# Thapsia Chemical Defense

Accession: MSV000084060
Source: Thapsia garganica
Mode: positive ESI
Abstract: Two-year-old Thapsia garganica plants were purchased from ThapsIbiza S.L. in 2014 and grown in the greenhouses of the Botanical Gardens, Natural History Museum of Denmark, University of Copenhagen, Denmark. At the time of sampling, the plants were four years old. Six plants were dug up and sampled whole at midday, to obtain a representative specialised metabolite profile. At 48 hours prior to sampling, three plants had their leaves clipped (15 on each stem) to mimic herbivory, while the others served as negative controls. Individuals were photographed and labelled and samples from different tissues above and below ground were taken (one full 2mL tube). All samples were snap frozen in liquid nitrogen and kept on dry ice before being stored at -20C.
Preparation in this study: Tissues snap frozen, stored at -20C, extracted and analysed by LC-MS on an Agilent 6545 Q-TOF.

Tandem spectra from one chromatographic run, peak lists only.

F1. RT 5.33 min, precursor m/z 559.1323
mz	int
559.135	100
382.265	13
360.096	3
286.061	3
268.082	2
268.022	18
267.995	48
184.946	2
184.891	46
74.051	3
42.961	6

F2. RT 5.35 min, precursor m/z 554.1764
mz	int
445.115	3
429.087	7
372.102	4
371.100	48
356.068	11
355.370	2
355.069	100
341.018	8
297.080	12
281.050	34
266.999	5
223.142	2
223.064	64
221.137	5
133.085	4
117.092	4
73.047	9
45.016	7

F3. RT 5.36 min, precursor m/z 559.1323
mz	int
559.131	100
556.747	28
555.987	48
244.810	14
65.011	6
64.977	94

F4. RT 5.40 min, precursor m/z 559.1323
mz	int
559.137	45
541.525	88
416.988	17
232.207	5
232.147	100
223.066	69
215.999	7
207.034	48
174.056	33
172.977	4
158.992	4
158.963	39

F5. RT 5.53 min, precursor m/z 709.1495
mz	int
709.148	100
611.469	1
597.486	1
372.109	1
101.069	1

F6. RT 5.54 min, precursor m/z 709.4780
mz	int
709.937	1
709.904	1
709.831	1
709.677	1
709.477	25
709.392	2
709.278	4
709.147	100
708.245	1

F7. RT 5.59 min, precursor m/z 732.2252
mz	int
732.222	100
727.811	1
714.630	1
714.468	2
714.122	3
687.161	1
669.151	5
579.114	2
571.509	1
570.686	2
570.508	42
570.244	1
567.354	1
566.087	2
552.497	6
521.115	6
447.097	7
433.058	3
431.065	2
430.369	1
407.250	3
389.105	3
374.458	2
373.075	1
372.098	3
371.373	3
371.100	35
355.071	15
353.411	1
300.042	2
299.061	2
297.084	8
223.064	6
46.065	19

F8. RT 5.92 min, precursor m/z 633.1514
mz	int
633.150	100
631.116	1
630.118	1
629.996	2
370.658	5
358.268	1
357.061	2
293.135	1
285.039	1
283.047	3
268.993	3
267.999	6
226.057	2
210.037	1
147.082	1
87.042	3
73.044	1
61.047	2

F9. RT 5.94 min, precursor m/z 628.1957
mz	int
355.071	26
341.018	28
324.986	4
282.053	2
281.052	44
268.000	5
267.082	2
266.999	75
265.020	3
223.063	25
207.032	49
149.044	9
147.065	12
73.089	4
73.047	100
45.015	3

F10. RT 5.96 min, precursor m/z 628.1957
mz	int
445.120	13
429.089	20
372.102	3
371.102	62
356.071	5
355.071	100
341.018	12
297.082	10
281.052	13
266.999	9
223.064	32
149.044	2
73.047	7

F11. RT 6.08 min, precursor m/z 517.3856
mz	int
517.380	100
515.149	2
472.398	12
315.965	1
193.090	4
186.772	2
186.220	3
160.073	6
150.040	1
82.961	1

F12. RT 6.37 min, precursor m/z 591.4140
mz	int
591.413	100
588.238	3
587.654	7
561.137	7
402.925	8
373.951	13
